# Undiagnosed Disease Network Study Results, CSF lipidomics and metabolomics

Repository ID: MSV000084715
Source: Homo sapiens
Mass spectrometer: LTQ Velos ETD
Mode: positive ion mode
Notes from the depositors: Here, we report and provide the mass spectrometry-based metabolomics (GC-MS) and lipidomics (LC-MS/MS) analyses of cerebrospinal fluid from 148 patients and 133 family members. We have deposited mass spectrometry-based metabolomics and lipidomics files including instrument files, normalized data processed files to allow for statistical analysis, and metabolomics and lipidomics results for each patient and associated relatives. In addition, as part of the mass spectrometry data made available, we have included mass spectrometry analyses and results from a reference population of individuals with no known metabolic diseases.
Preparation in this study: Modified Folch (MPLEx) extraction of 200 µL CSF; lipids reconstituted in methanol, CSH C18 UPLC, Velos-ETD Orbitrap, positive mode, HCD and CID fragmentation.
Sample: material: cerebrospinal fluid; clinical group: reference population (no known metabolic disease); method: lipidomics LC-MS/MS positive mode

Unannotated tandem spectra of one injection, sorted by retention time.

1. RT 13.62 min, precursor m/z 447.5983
mass/charge	147.120	148.081	180.084	181.120	182.151	417.174
Int.	100	34	6	6	4	8

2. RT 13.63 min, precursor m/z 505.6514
mass/charge	179.054	186.188	222.179	235.193	325.090	331.214	335.254	361.261	371.333	381.293	385.093	387.185	388.298	391.447	393.131	403.673	419.960	420.912	424.052	431.278	443.144	445.257	446.256	447.155	448.096	449.337	463.477	467.415	468.307	469.326	473.482	486.917	488.292	489.358	496.128	497.010
Int.	1	1	2	1	1	2	1	1	1	1	4	3	2	2	2	2	3	8	1	1	3	6	8	8	6	4	2	8	1	4	3	5	100	2	2	19

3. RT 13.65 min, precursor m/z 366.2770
mass/charge	85.090	89.027	121.003	211.161	229.205
Int.	3	5	100	33	16

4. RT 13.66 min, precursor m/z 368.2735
mass/charge	85.071	91.083	121.017	122.042	122.995	137.172	209.238	211.168	212.244	213.249	229.192
Int.	2	4	4	3	100	2	2	28	1	1	17

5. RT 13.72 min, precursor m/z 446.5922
mass/charge	120.130	146.053	147.104	148.119	180.050	310.280	360.990	415.176	428.517	429.291	430.114
Int.	7	6	100	1	26	2	1	9	12	3	2

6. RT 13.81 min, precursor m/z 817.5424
mass/charge	202.983	264.943	282.937	429.317	535.446	547.283	557.407	575.458	609.286	799.546
Int.	1	2	100	1	30	2	28	5	1	2

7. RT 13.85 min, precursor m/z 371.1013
mass/charge	91.057	106.087	133.086	133.127	147.067	149.045	267.000	268.980	281.051	285.010	299.063	339.040	355.071
Int.	1	1	2	2	1	6	86	4	12	100	6	5	98

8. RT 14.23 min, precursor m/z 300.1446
mass/charge	108.021	118.019	146.049	150.102	162.201	168.148	172.184	178.219	179.115	186.160	189.220	190.155	200.178	215.089	217.117	223.085	224.222	229.211	240.214	241.067	242.123	242.905	244.058	245.065	254.197	255.092	256.086	257.032	258.137	259.044	263.987	265.027	272.312	273.005	282.152	283.235
Int.	3	5	5	5	7	9	4	3	3	3	5	5	5	20	4	6	7	10	20	28	7	8	4	9	7	3	6	7	16	5	5	11	12	3	68	100

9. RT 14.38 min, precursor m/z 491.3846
mass/charge	174.171	223.941	225.143	227.130	239.038	252.186	270.247	283.280	358.655	373.259	377.255	379.150	392.665	397.289	403.211	405.939	407.116	427.758	430.805	431.983	433.081	434.949	436.092	449.151	450.181	455.248	456.403	459.173	460.326	468.319	472.661	473.426	474.400	475.358	480.060	483.009
Int.	17	12	12	8	8	14	43	12	23	8	13	8	14	9	12	10	9	11	33	13	36	54	22	9	11	23	16	10	8	10	18	100	46	7	7	69

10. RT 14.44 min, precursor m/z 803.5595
mass/charge	203.146	204.194	205.156	219.137	220.155	221.266	504.920	506.009	560.171	561.248	562.287	617.151	618.341	674.436	729.370	730.474	784.408	785.509	786.466	787.099
Int.	5	5	2	100	76	18	1	1	1	3	3	2	2	2	6	12	5	20	77	1

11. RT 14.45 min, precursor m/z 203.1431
mass/charge	104.918	107.044	108.945	135.076	143.140	145.158	147.128	157.153	159.168	160.191	161.207	163.095	175.193	184.062	185.235	188.243
Int.	6	12	16	8	14	13	16	19	7	9	94	2	100	4	68	9

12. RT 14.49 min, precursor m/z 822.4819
mass/charge	300.151	330.276	386.216	462.179	518.266	548.327	604.336	605.362	622.438	699.469	710.133	737.292	761.859	763.316	764.753	766.401	767.362	781.008	804.675	805.601
Int.	4	2	11	1	12	5	99	1	2	1	2	3	1	1	2	100	2	1	2	4

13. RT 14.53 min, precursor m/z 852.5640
mass/charge	419.192	423.475	456.507	507.608	546.409	571.964	572.921	576.372	599.354	634.154	635.284	636.205	670.697	699.305	722.873	742.200	747.668	751.033	752.614	765.704	767.016	768.054	770.752	772.684	787.193	790.245	792.395	794.442	795.262	800.418	808.362	815.756	816.637	817.443	834.571	835.616
Int.	11	23	9	15	13	36	13	20	10	62	16	14	10	10	10	15	11	12	13	13	49	100	17	21	12	20	29	67	10	17	54	13	45	19	67	49

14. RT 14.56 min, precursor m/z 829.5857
mass/charge	203.157	219.150	220.168	310.244	381.283	438.283	451.124	502.086	503.971	561.617	566.401	609.830	610.714	611.401	612.096	629.989	708.865	709.620	710.259	728.649	736.780	744.261	745.286	746.975	749.710	769.481	771.426	772.319	773.830	784.656	785.763	791.209	793.099	798.065	811.474	812.581
Int.	7	100	3	1	1	1	1	1	1	2	1	1	5	6	1	1	2	1	2	1	2	34	12	2	2	7	9	4	1	3	3	1	3	1	7	3

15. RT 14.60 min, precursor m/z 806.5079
mass/charge	241.107	370.131	588.327	588.983	806.515
Int.	4	24	50	2	100

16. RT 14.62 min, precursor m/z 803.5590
mass/charge	203.058	204.242	205.128	219.101	220.126	221.163	505.304	561.397	562.364	617.283	618.200	729.257	730.395	743.769	744.680	745.371	777.801	784.101	785.337	786.412	787.925
Int.	5	4	1	100	83	19	1	4	2	1	2	4	14	2	1	2	1	2	23	89	2

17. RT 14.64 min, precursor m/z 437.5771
mass/charge	101.044	102.123	104.122	108.880	122.137	190.246	209.154	217.265	266.996	281.289	300.875	312.266	348.288	352.881	363.196	377.281	379.157	381.309	391.448	395.705	403.726	419.252	421.968
Int.	100	5	8	3	18	3	3	3	3	2	4	2	6	3	4	6	3	3	2	3	4	24	3

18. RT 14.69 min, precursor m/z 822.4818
mass/charge	152.007	179.107	201.088	219.175	241.157	257.152	330.106	358.175	370.174	386.172	548.274	576.340	588.342	604.337	710.391	766.441	794.509
Int.	11	8	3	14	8	32	11	3	47	19	17	4	17	36	3	100	20

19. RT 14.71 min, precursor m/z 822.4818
mass/charge	257.197	370.240	386.120	548.318	588.309	604.349	710.430	737.088	737.916	763.393	764.794	766.479	794.563	804.344	805.553
Int.	7	13	6	7	14	46	3	3	2	1	2	100	18	1	3

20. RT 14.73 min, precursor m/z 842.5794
mass/charge	512.891	518.377	524.894	535.346	570.925	641.372	665.242	674.347	680.325	706.667	713.947	723.642	725.776	738.359	739.109	741.580	756.965	757.627	760.019	761.151	768.216	779.545	782.209	783.412	784.014	784.680	785.424	796.623	797.359	799.575	801.317	806.361	806.971	810.111	824.527	825.574
Int.	17	30	20	31	11	11	12	16	11	25	20	19	11	13	25	16	59	100	18	14	18	50	36	41	16	15	12	42	16	34	12	24	14	15	80	61

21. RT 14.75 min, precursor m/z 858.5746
mass/charge	475.179	528.189	538.817	560.380	604.339	636.278	640.315	661.562	689.012	714.033	727.323	742.966	748.546	755.941	760.372	762.534	773.047	773.937	776.158	781.485	795.659	798.180	799.419	800.231	800.874	802.379	816.206	819.862	821.081	822.805	824.684	826.658	840.316	841.258	843.665	846.999
Int.	14	18	14	15	22	14	17	34	16	15	17	28	21	21	17	20	100	58	16	35	31	13	46	21	22	13	19	24	18	43	13	19	72	49	36	37

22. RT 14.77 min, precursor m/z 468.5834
mass/charge	85.072	101.091	102.090	116.109	132.074	153.074	171.094	183.097	211.252	257.164	280.216	283.055	307.225	310.195	319.734	329.167	334.902	366.385	382.755	387.086	399.354	400.369	408.256	409.113	410.205	411.095	413.053	427.198	428.169	431.848	433.527	436.250	440.524	450.666	451.466
Int.	11	3	7	6	48	2	6	2	4	4	2	5	3	2	3	100	2	7	2	2	2	4	7	22	10	16	3	6	2	3	6	3	2	18	96

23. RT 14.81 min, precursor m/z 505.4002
mass/charge	265.254	301.147	307.075	329.209	333.132	357.229	361.761	371.255	385.233	389.133	392.140	393.288	407.271	417.349	420.008	420.989	422.969	426.153	431.435	432.869	442.116	445.192	446.129	447.093	447.993	456.224	461.039	461.994	462.650	463.510	469.219	470.182	487.264	488.294	496.823	497.480
Int.	8	5	7	5	4	6	4	6	16	6	5	8	17	8	19	18	12	5	5	9	12	33	17	27	18	5	7	15	5	10	7	8	52	100	72	25

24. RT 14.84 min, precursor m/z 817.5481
mass/charge	179.061	203.172	219.126	282.982	310.183	371.153	385.162	461.344	463.247	520.279	557.506	576.103	630.605	632.197	657.536	686.247	687.330	688.361	697.376	729.612	732.121	733.079	735.193	742.392	743.835	744.448	757.352	758.338	759.489	761.505	772.460	774.126	781.514	798.528	799.573	800.535
Int.	3	5	100	2	2	2	2	2	3	4	1	6	1	11	3	2	7	18	1	2	8	6	2	2	14	44	10	5	10	2	3	3	2	2	9	12

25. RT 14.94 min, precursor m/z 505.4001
mass/charge	174.123	221.134	261.167	281.222	301.062	329.101	363.391	375.207	379.425	386.908	403.104	405.472	407.149	419.453	420.123	420.860	425.794	431.366	442.065	443.497	444.995	446.094	446.912	447.885	449.869	461.084	463.046	469.273	470.175	474.908	487.245	488.264	489.022	496.997	497.780	499.603
Int.	6	11	12	5	5	8	13	6	5	7	7	4	8	25	12	22	5	5	6	6	42	11	20	19	5	19	5	12	4	11	63	100	9	88	4	6

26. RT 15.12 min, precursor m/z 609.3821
mass/charge	99.912	100.075	132.984	135.081	171.151	186.905	205.076	281.159	307.111	348.156	349.298	355.791	363.173	366.686	380.366	398.377	399.381	404.125	419.234	424.722	477.062	477.081
Int.	6	8	6	16	15	5	6	5	22	5	6	5	100	7	7	16	12	7	17	6	5	5

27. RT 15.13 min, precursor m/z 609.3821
mass/charge	171.212	172.202	263.290	307.294	309.304	353.114	363.136	380.341	381.423	398.485	399.464	419.199	469.412	470.251	475.247	479.358	523.919	524.806	527.258	537.218	548.646	549.473	550.456	551.233	552.237	553.357	564.987	566.244	571.206	573.133	574.192	577.545	590.464	591.449	592.522	609.391
Int.	33	5	4	5	4	4	19	43	14	10	6	88	4	6	100	5	16	14	5	5	28	27	8	25	5	55	7	5	5	5	5	6	18	45	22	82

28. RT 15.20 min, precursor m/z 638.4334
mass/charge	103.022	151.903	202.103	234.129	266.138	274.009	337.025	372.173	385.318	391.409	393.087	394.091	427.353	428.360	466.509	469.121	470.106	470.331	495.338	506.235	508.179	517.505	525.182	526.185	581.243	582.246
Int.	2	2	3	4	2	2	6	5	8	2	8	10	2	2	2	2	2	2	2	2	2	2	12	33	12	100

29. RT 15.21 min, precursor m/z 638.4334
mass/charge	283.326	302.346	367.280	385.338	470.425	525.214	526.355	548.633	551.342	552.354	553.194	554.152	578.218	578.925	580.245	581.273	582.288	602.539	603.423	606.525	620.508	621.480	629.633
Int.	1	1	1	4	2	1	4	7	1	1	5	4	3	1	4	18	100	4	2	2	3	5	6

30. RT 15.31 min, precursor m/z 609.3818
mass/charge	239.054	339.402	347.404	380.372	381.421	398.400	419.181	451.209	465.361	470.362	475.322	491.122	493.521	499.472	520.743	524.274	525.075	527.114	533.031	546.082	548.675	549.442	550.784	551.403	552.191	553.367	565.142	566.160	568.245	571.906	573.321	582.878	590.474	591.396	592.408	600.903
Int.	6	7	6	100	26	12	12	11	6	18	13	7	6	5	8	22	12	11	9	7	6	35	13	19	7	17	17	5	6	6	22	6	19	61	29	10

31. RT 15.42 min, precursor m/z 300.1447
mass/charge	98.004	113.137	128.086	167.005	168.068	172.088	180.147	182.092	211.249	220.167	226.197	227.095	229.263	239.180	240.122	240.934	242.123	253.952	255.239	258.918	264.174	272.266	280.172	282.186	283.221	298.294
Int.	3	12	4	6	4	12	3	9	4	3	11	4	15	9	8	15	15	7	4	14	8	5	7	45	100	5

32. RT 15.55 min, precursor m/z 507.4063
mass/charge	141.178	225.084	253.263	271.034	293.304	352.008	387.092	391.324	395.186	406.124	419.353	421.991	422.899	425.152	433.172	434.525	445.434	447.171	448.277	449.210	450.018	461.414	463.131	464.938	471.551	475.378	477.333	478.271	479.211	488.692	489.336	490.282	493.164	494.420	498.356	499.207
Int.	9	20	26	21	9	8	14	13	34	8	15	21	36	14	10	10	8	44	100	28	9	12	14	20	24	14	18	13	9	11	80	43	17	8	10	38

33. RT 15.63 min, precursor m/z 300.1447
mass/charge	107.997	168.174	170.991	178.086	185.159	196.102	200.053	212.118	214.821	219.969	222.002	224.248	225.184	226.238	228.165	232.979	240.870	242.034	242.912	244.126	252.279	253.029	254.206	258.025	259.185	263.791	268.118	269.258	282.211	283.151
Int.	2	3	2	8	8	3	3	2	5	3	4	3	4	10	3	4	41	12	9	6	3	4	4	7	2	3	10	7	49	100

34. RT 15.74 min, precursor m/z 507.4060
mass/charge	119.029	128.955	140.912	151.036	173.952	199.026	213.914	225.006	240.133	241.141	243.017	245.240	253.038	271.049	287.024	308.290	371.163	400.781	425.999	488.950
Int.	21	29	22	40	45	22	22	55	47	29	100	22	55	61	22	21	48	24	31	48

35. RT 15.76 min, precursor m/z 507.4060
mass/charge	166.124	225.061	241.131	253.164	277.149	369.182	371.459	376.167	387.166	391.142	393.275	395.146	403.688	405.381	407.230	421.961	422.896	425.071	433.417	447.223	448.333	449.337	450.009	451.224	461.968	462.904	463.755	464.548	471.100	471.901	475.393	477.333	489.351	490.404	495.392	498.909
Int.	16	24	14	33	9	10	20	11	17	13	9	28	10	11	9	24	39	23	13	99	64	47	21	11	11	16	12	30	27	18	13	24	100	28	15	55

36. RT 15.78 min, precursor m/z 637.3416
mass/charge	229.098	255.116	281.125	285.219	297.077	311.148	315.210	319.081	337.199	353.173	355.181	367.197	371.255	375.090	385.239	417.210	431.180	525.163	581.250	605.298	637.350
Int.	1	1	3	1	4	4	1	2	5	7	1	12	1	40	4	3	100	1	13	1	76

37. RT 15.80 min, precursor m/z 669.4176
mass/charge	164.920	171.928	193.175	194.076	217.888	234.930	263.920	275.233	283.263	312.300	387.096	426.237	435.084	448.208	465.275	469.328	499.239	500.242	549.234	555.304	556.301	577.786	611.367	625.177
Int.	10	6	5	6	5	6	7	5	11	9	10	5	5	6	6	8	100	26	7	70	11	6	24	6

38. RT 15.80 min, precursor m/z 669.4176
mass/charge	221.916	279.108	311.245	351.228	357.109	369.223	371.247	427.287	469.395	470.383	505.278	531.448	539.533	548.568	549.370	557.120	569.289	581.382	584.028	584.971	606.330	608.768	609.498	611.373	612.520	613.394	615.926	622.776	623.849	624.597	625.539	632.973	637.649	650.715	651.689	652.584
Int.	2	2	3	2	2	2	2	2	3	3	2	2	2	3	2	3	2	4	9	8	6	5	7	100	4	14	3	9	5	4	5	2	2	4	12	6

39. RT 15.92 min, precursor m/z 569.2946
mass/charge	345.045	401.108	457.170	513.233
Int.	1	18	100	14

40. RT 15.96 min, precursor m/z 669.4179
mass/charge	295.227	309.355	336.414	341.358	368.331	376.254	455.327	469.307	477.355	481.218	484.795	493.405	496.679	532.386	551.558	553.362	556.752	558.033	571.278	584.739	587.389	588.490	593.496	606.277	608.995	611.424	612.049	613.339	626.222	631.231	633.321	639.469	648.244	650.400	651.476	652.304
Int.	17	5	8	7	10	4	12	7	7	5	5	22	5	9	9	5	10	4	9	28	9	7	14	11	8	100	6	10	10	5	23	6	5	7	45	13
